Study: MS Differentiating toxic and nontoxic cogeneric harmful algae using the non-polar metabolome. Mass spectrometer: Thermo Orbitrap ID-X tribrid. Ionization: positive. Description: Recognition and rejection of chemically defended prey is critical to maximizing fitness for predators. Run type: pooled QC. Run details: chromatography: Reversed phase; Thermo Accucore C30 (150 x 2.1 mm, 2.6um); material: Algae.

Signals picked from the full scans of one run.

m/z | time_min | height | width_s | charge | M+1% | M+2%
1167.936 | 8.29 | 8.8e5 | 10 | - | - | -
1780.463 | 8.29 | 8.2e5 | 3 | 1 | 78 | -
919.844 | 8.29 | 7.8e5 | 8 | - | - | -
978.849 | 8.30 | 3.3e6 | 6 | - | - | -
1806.477 | 8.30 | 1.8e6 | 4 | 1 | 111 | 79
953.836 | 8.30 | 1.3e6 | 4 | - | - | -
1735.516 | 8.30 | 9.6e5 | 3 | 1 | 112 | 86
940.833 | 8.30 | 8.4e5 | 2 | - | - | -
937.798 | 8.30 | 6.2e5 | 6 | - | - | -
173.449 | 8.31 | 1.5e6 | 8 | - | - | -
1756.462 | 8.31 | 1.2e6 | 6 | - | - | -
938.817 | 8.31 | 8.8e5 | 4 | 1 | 58 | -
809.743 | 8.31 | 8.8e5 | 7 | - | - | -
926.854 | 8.31 | 6.4e5 | 6 | - | - | -
1834.500 | 8.32 | 1.4e6 | 7 | - | - | -
1731.450 | 8.32 | 8.1e5 | 8 | - | - | -
1152.896 | 8.33 | 2.7e6 | 5 | 1 | 72 | 35
1216.948 | 8.33 | 1.8e6 | 7 | 1 | 88 | 52
1050.849 | 8.33 | 1.2e6 | 4 | 1 | 70 | -
959.825 | 8.33 | 5.8e5 | 5 | - | - | -
908.807 | 8.34 | 3.8e6 | 4 | 1 | 55 | 15
978.885 | 8.34 | 7.1e5 | 2 | 1 | 87 | -
1896.516 | 8.35 | 6.3e5 | 3 | 1 | 109 | -
1868.504 | 8.36 | 2.1e6 | 4 | 1 | 179 | -
1192.948 | 8.36 | 1.7e6 | 7 | 1 | 74 | 48
834.755 | 8.36 | 1.3e6 | 8 | 1 | 48 | 17
895.758 | 8.36 | 1.3e6 | 3 | - | - | -
869.743 | 8.36 | 8.6e5 | 3 | - | - | -
920.771 | 8.36 | 6.1e5 | 2 | - | - | -
750.559 | 8.36 | 5.4e5 | 7 | - | - | -
979.772 | 8.37 | 3.1e6 | 4 | 1 | 67 | 26
1044.895 | 8.37 | 2.7e6 | 4 | 1 | 74 | 30
492.405 | 8.37 | 2.5e6 | 7 | - | - | -
1058.911 | 8.37 | 2.1e6 | 4 | 1 | 72 | 35
1243.967 | 8.37 | 1.1e6 | 6 | 1 | 43 | -
1002.848 | 8.37 | 1.1e6 | 3 | 1 | 83 | 19
1003.772 | 8.37 | 7.1e5 | 3 | 1 | 79 | -
953.757 | 8.38 | 3.0e6 | 7 | 1 | 72 | 26
458.420 | 8.38 | 5.9e5 | 8 | 1 | 32 | -
1142.931 | 8.38 | 9.1e5 | 6 | 1 | 92 | 46
413.266 | 8.39 | 7.5e5 | 4 | 1 | 29 | -
929.757 | 8.40 | 3.7e6 | 3 | 1 | 70 | 21
994.880 | 8.40 | 3.2e6 | 4 | 1 | 74 | 31
1008.895 | 8.40 | 2.4e6 | 4 | 1 | 70 | 27
1090.901 | 8.40 | 1.4e6 | 14 | - | - | -
1126.880 | 8.40 | 1.0e6 | 4 | 1 | 90 | 42
1242.964 | 8.40 | 1.0e6 | 7 | - | - | -
877.726 | 8.41 | 1.8e6 | 3 | 1 | 62 | 26
956.864 | 8.41 | 1.5e6 | 4 | 1 | 80 | -
860.770 | 8.41 | 1.4e6 | 7 | 1 | 58 | -
903.741 | 8.41 | 1.3e6 | 3 | 1 | 76 | 28
982.880 | 8.41 | 1.1e6 | 3 | 1 | 76 | -
1026.846 | 8.41 | 6.8e5 | 10 | - | - | -
942.848 | 8.42 | 2.4e6 | 4 | 1 | 59 | 20
1140.917 | 8.42 | 1.5e6 | 12 | - | - | -
968.864 | 8.42 | 1.3e6 | 3 | 1 | 62 | 36
1755.537 | 8.43 | 1.2e6 | 5 | 1 | 111 | 65
880.797 | 8.43 | 1.1e6 | 4 | 1 | 64 | -
1703.507 | 8.44 | 1.3e6 | 4 | 1 | 138 | -
1729.522 | 8.44 | 1.2e6 | 4 | 1 | 113 | 63
921.713 | 8.44 | 6.6e5 | 8 | - | - | -
875.781 | 8.45 | 3.6e6 | 4 | - | - | -
904.833 | 8.45 | 2.9e6 | 6 | 1 | 69 | -
854.759 | 8.45 | 2.6e6 | 5 | - | - | -
889.797 | 8.45 | 9.6e5 | 4 | 1 | 57 | -
1677.491 | 8.45 | 8.9e5 | 3 | 1 | 131 | -
1810.538 | 8.45 | 7.1e5 | 3 | - | - | -
1239.047 | 8.45 | 6.6e5 | 3 | 1 | 83 | -
1684.462 | 8.46 | 3.3e6 | 8 | 1 | 96 | 63
1812.537 | 8.46 | 6.2e5 | 2 | 1 | 70 | -
855.763 | 8.47 | 2.3e6 | 5 | - | - | -
890.817 | 8.47 | 1.2e6 | 6 | 1 | 79 | -
603.535 | 8.47 | 1.1e6 | 5 | 1 | 54 | -
843.684 | 8.47 | 6.6e5 | 6 | - | - | -
1091.904 | 8.48 | 1.2e6 | 13 | - | - | -
1219.967 | 8.48 | 7.0e5 | 12 | - | - | -
862.786 | 8.48 | 5.4e5 | 5 | - | - | -
878.817 | 8.49 | 3.1e6 | 6 | 1 | 68 | -
523.472 | 8.49 | 2.7e6 | 4 | 1 | 46 | -
577.519 | 8.49 | 2.1e6 | 5 | 1 | 48 | -
173.449 | 8.49 | 1.6e6 | 7 | - | - | -
976.824 | 8.49 | 1.2e6 | 4 | - | - | -
1213.031 | 8.49 | 9.8e5 | 7 | 1 | 75 | -
836.771 | 8.49 | 6.9e5 | 6 | - | - | -
1142.929 | 8.49 | 6.4e5 | 4 | - | - | -
1851.437 | 8.49 | 6.0e5 | 7 | - | - | -
851.789 | 8.49 | 3.4e6 | 4 | 1 | 52 | -
1942.522 | 8.49 | 2.3e6 | 4 | - | - | -
801.695 | 8.49 | 1.4e6 | 6 | - | - | -
863.781 | 8.49 | 1.4e6 | 5 | 1 | 57 | -
1576.449 | 8.49 | 8.8e5 | 3 | - | - | -
910.786 | 8.49 | 8.1e5 | 4 | 1 | 67 | -
856.766 | 8.49 | 6.6e5 | 6 | - | - | -
880.833 | 8.50 | 3.1e6 | 5 | 1 | 75 | 28
1024.833 | 8.50 | 2.0e6 | 5 | 1 | 84 | -
173.448 | 8.50 | 1.7e6 | 6 | - | - | -
1606.415 | 8.50 | 1.4e6 | 4 | 1 | 103 | 88
864.801 | 8.50 | 1.3e6 | 6 | 1 | 79 | -
858.791 | 8.50 | 1.1e6 | 4 | 1 | 81 | -
908.807 | 8.51 | 4.2e6 | 4 | 1 | 57 | 17
1141.920 | 8.51 | 1.4e6 | 12 | - | - | -
916.796 | 8.51 | 1.0e6 | 4 | - | - | -
895.697 | 8.51 | 8.0e5 | 7 | - | - | -
802.698 | 8.52 | 9.4e5 | 6 | - | - | -
917.800 | 8.52 | 9.3e5 | 3 | - | - | -
1280.958 | 8.52 | 7.9e5 | 4 | 1 | 119 | -
575.503 | 8.52 | 6.6e5 | 5 | - | - | -
1713.528 | 8.52 | 5.7e5 | 3 | 1 | 86 | -
1705.522 | 8.53 | 3.3e6 | 4 | 1 | 123 | 69
882.791 | 8.53 | 2.3e6 | 5 | 1 | 69 | 29
1731.536 | 8.53 | 1.5e6 | 4 | 1 | 104 | 76
1036.870 | 8.54 | 1.0e6 | 4 | 1 | 58 | -
931.852 | 8.54 | 6.5e5 | 3 | - | - | -
886.786 | 8.54 | 6.5e5 | 4 | 1 | 68 | -
1092.917 | 8.55 | 2.3e6 | 8 | - | - | -
902.817 | 8.55 | 2.3e6 | 4 | 1 | 78 | -
1710.477 | 8.55 | 9.8e5 | 4 | 1 | 155 | 84
972.802 | 8.56 | 4.4e6 | 4 | 1 | 77 | -
801.607 | 8.56 | 3.4e6 | 2 | - | - | -
923.790 | 8.56 | 1.9e6 | 3 | - | - | -
894.755 | 8.56 | 1.8e6 | 2 | 1 | 67 | -
896.770 | 8.56 | 1.5e6 | 3 | 1 | 65 | -
868.739 | 8.56 | 1.5e6 | 3 | 1 | 69 | -
968.771 | 8.56 | 1.1e6 | 2 | - | - | -
968.864 | 8.56 | 9.5e5 | 4 | 1 | 73 | -
846.756 | 8.56 | 9.4e5 | 2 | - | - | -
918.755 | 8.56 | 9.3e5 | 2 | - | - | -
750.559 | 8.56 | 6.0e5 | 9 | 1 | 60 | -
844.740 | 8.56 | 5.5e5 | 3 | - | - | -
949.805 | 8.56 | 5.5e5 | 3 | - | - | -
869.700 | 8.57 | 7.1e5 | 11 | 1 | 55 | 27
982.880 | 8.57 | 7.0e5 | 3 | - | - | -
1142.932 | 8.58 | 4.2e6 | 8 | 1 | 82 | 32
1093.920 | 8.58 | 1.6e6 | 8 | 1 | 40 | -
903.741 | 8.58 | 7.7e5 | 4 | 1 | 54 | -
728.659 | 8.58 | 6.0e5 | 4 | - | - | -
413.266 | 8.59 | 6.4e5 | 6 | - | - | -
1097.872 | 8.59 | 5.7e5 | 6 | 1 | 80 | 55
1116.917 | 8.60 | 2.0e6 | 10 | 1 | 79 | 30
1147.888 | 8.60 | 1.1e6 | 6 | 1 | 73 | -
1066.901 | 8.60 | 5.5e5 | 12 | - | - | -
1224.989 | 8.60 | 1.4e6 | 4 | 1 | 84 | 42
1239.005 | 8.60 | 1.1e6 | 4 | 1 | 92 | 55
1159.866 | 8.61 | 2.8e6 | 4 | 1 | 82 | 36
1133.851 | 8.61 | 1.9e6 | 4 | 1 | 70 | 36
830.760 | 8.61 | 1.7e6 | 4 | 1 | 69 | 17
1198.974 | 8.61 | 1.2e6 | 4 | 1 | 88 | 39
1182.942 | 8.61 | 7.0e5 | 4 | 1 | 78 | -
976.832 | 8.62 | 2.1e6 | 4 | 1 | 74 | -
1212.989 | 8.62 | 1.0e6 | 3 | 1 | 75 | 36
1121.872 | 8.62 | 5.4e5 | 8 | - | - | -
862.786 | 8.64 | 1.8e6 | 7 | 1 | 55 | -
994.916 | 8.64 | 6.8e5 | 6 | 1 | 89 | 31
980.900 | 8.65 | 1.3e6 | 4 | 1 | 77 | -
970.880 | 8.65 | 7.1e5 | 6 | 1 | 88 | 33
915.778 | 8.65 | 6.5e5 | 6 | 1 | 84 | -
814.619 | 8.66 | 2.0e6 | 2 | 1 | 66 | -
894.755 | 8.66 | 1.4e6 | 2 | 1 | 72 | -
978.848 | 8.66 | 1.3e6 | 5 | 1 | 83 | -
869.743 | 8.66 | 8.9e5 | 4 | - | - | -
918.755 | 8.66 | 6.5e5 | 2 | - | - | -
886.692 | 8.66 | 6.4e5 | 3 | 1 | 44 | -
903.821 | 8.67 | 1.4e6 | 7 | 1 | 30 | -
1078.895 | 8.67 | 1.2e6 | 5 | 1 | 85 | 40
1857.585 | 8.67 | 1.2e6 | 4 | 1 | 113 | 75
889.762 | 8.67 | 7.5e5 | 5 | 1 | 68 | -
1807.569 | 8.67 | 7.5e5 | 4 | 1 | 135 | 92
1144.947 | 8.67 | 6.9e5 | 3 | - | - | -
800.749 | 8.67 | 5.6e5 | 3 | 1 | 45 | -
1020.895 | 8.68 | 4.2e6 | 5 | 1 | 71 | 22
836.771 | 8.68 | 3.3e6 | 4 | 1 | 58 | 16
955.772 | 8.68 | 2.7e6 | 6 | 1 | 77 | 27
1034.911 | 8.68 | 2.5e6 | 5 | 1 | 81 | 37
1781.554 | 8.68 | 1.9e6 | 4 | 1 | 138 | 92
954.885 | 8.68 | 1.4e6 | 5 | 1 | 70 | 35
1831.569 | 8.68 | 1.4e6 | 4 | 1 | 137 | 95
1837.528 | 8.68 | 9.5e5 | 3 | 1 | 47 | 34
968.900 | 8.68 | 9.3e5 | 4 | 1 | 78 | 34
1786.509 | 8.68 | 7.9e5 | 4 | 1 | 103 | 82
1731.538 | 8.68 | 6.6e5 | 5 | 1 | 113 | 70
1755.538 | 8.68 | 6.6e5 | 4 | 1 | 129 | 84
1040.885 | 8.68 | 6.2e5 | 8 | 1 | 67 | -
974.817 | 8.69 | 4.5e6 | 4 | 1 | 60 | -
810.755 | 8.69 | 7.6e5 | 6 | 1 | 51 | -
479.392 | 8.70 | 1.8e6 | 12 | - | - | -
980.864 | 8.70 | 1.1e6 | 4 | 1 | 51 | 19
966.848 | 8.70 | 5.4e5 | 6 | 1 | 91 | -
898.786 | 8.71 | 4.2e6 | 4 | 1 | 58 | -
953.836 | 8.71 | 1.8e6 | 4 | 1 | 52 | 15
1120.940 | 8.71 | 6.1e5 | 8 | - | - | -
952.834 | 8.72 | 1.5e6 | 3 | - | - | -
754.729 | 8.72 | 9.2e5 | 4 | 1 | 58 | -
800.604 | 8.72 | 4.5e6 | 2 | 1 | 58 | -
814.620 | 8.72 | 2.6e6 | 2 | 1 | 53 | -
922.786 | 8.72 | 1.6e6 | 2 | 1 | 76 | -
772.573 | 8.72 | 1.3e6 | 4 | - | - | -
868.739 | 8.72 | 1.2e6 | 2 | - | - | -
894.755 | 8.72 | 1.1e6 | 2 | - | - | -
896.770 | 8.72 | 1.0e6 | 2 | - | - | -
968.771 | 8.72 | 9.2e5 | 3 | 1 | 59 | -
